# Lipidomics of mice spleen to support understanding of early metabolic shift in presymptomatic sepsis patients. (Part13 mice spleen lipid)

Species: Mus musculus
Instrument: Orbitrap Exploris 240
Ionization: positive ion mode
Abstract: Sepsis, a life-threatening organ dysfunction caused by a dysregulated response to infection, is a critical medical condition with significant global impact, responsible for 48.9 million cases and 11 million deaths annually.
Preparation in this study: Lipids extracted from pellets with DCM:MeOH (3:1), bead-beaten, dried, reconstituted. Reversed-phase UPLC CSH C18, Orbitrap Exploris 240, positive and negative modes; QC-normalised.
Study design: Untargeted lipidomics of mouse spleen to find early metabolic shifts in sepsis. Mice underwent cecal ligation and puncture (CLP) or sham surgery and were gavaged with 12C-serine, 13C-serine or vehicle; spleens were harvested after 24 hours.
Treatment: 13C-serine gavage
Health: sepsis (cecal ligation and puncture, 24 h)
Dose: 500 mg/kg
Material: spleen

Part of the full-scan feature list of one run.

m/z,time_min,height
1158.287,14.11,1.4e6
1191.315,14.11,1.1e6
634.614,14.11,7.7e5
656.596,14.11,4.9e5
1137.172,14.11,4.8e5
1143.267,14.11,4.2e5
1157.270,14.11,3.2e5
707.702,14.11,2.7e5
616.603,14.11,2.0e5
616.463,14.11,1.9e5
1307.289,14.11,1.9e5
1208.293,14.12,2.0e6
1190.313,14.12,9.0e5
648.629,14.12,7.5e5
1263.357,14.12,6.7e5
686.440,14.12,5.9e5
1138.252,14.12,5.3e5
1250.227,14.12,4.1e5
670.611,14.12,3.9e5
852.686,14.12,3.2e5
679.564,14.12,2.5e5
674.608,14.12,2.3e5
759.568,14.12,2.2e5
496.421,14.12,2.0e5
258.098,14.12,1.9e5
1010.253,14.12,1.8e5
1206.302,14.13,1.5e6
1025.342,14.13,7.5e5
1024.340,14.13,6.5e5
1262.356,14.13,4.7e5
1355.257,14.13,4.3e5
1052.371,14.13,3.5e5
1157.184,14.13,3.2e5
1038.347,14.13,3.2e5
1140.214,14.13,3.2e5
983.254,14.13,2.9e5
1155.184,14.13,2.8e5
1358.259,14.13,2.8e5
608.599,14.13,2.6e5
1054.370,14.13,2.6e5
1166.282,14.13,1.9e5
625.237,14.14,1.8e5
1295.286,14.14,1.7e5
798.682,14.15,1.8e6
820.664,14.15,1.3e6
1218.255,14.15,1.2e6
771.259,14.15,5.2e5
1202.227,14.15,4.1e5
1223.253,14.15,3.7e5
690.603,14.15,3.6e5
695.559,14.15,2.3e5
1480.241,14.15,2.3e5
1417.279,14.15,2.1e5
1254.330,14.15,2.0e5
711.530,14.15,2.0e5
1419.274,14.15,1.8e5
1226.302,14.16,1.9e6
1219.257,14.16,1.6e6
1224.301,14.16,1.4e6
685.436,14.16,1.3e6
1207.229,14.16,1.1e6
1324.320,14.16,1.1e6
1283.367,14.16,9.0e5
1322.321,14.16,8.0e5
770.258,14.16,5.3e5
1309.296,14.16,3.0e5
918.696,14.16,2.8e5
1285.365,14.16,2.2e5
1188.376,14.16,1.9e5
844.679,14.17,1.3e6
888.304,14.17,1.0e6
1331.225,14.18,1.2e6
702.413,14.18,3.1e5
758.258,14.19,1.4e6
1067.642,14.19,9.3e5
1264.336,14.19,5.3e5
220.935,14.19,3.6e5
468.390,14.19,3.1e5
1281.366,14.20,1.3e6
1296.525,14.20,1.2e6
1261.325,14.20,1.1e6
721.596,14.20,8.4e5
1321.377,14.20,8.1e5
1259.332,14.20,7.4e5
634.614,14.20,7.2e5
1366.445,14.20,6.8e5
818.663,14.20,6.6e5
1084.671,14.20,6.4e5
323.847,14.20,4.6e5
324.096,14.20,4.5e5
324.085,14.20,4.1e5
514.395,14.20,4.0e5
1268.342,14.20,3.7e5
482.405,14.20,3.6e5
905.664,14.20,3.5e5
227.451,14.20,3.5e5
628.195,14.20,3.3e5
239.149,14.20,2.9e5
1294.566,14.21,1.6e6
1315.294,14.21,1.6e6
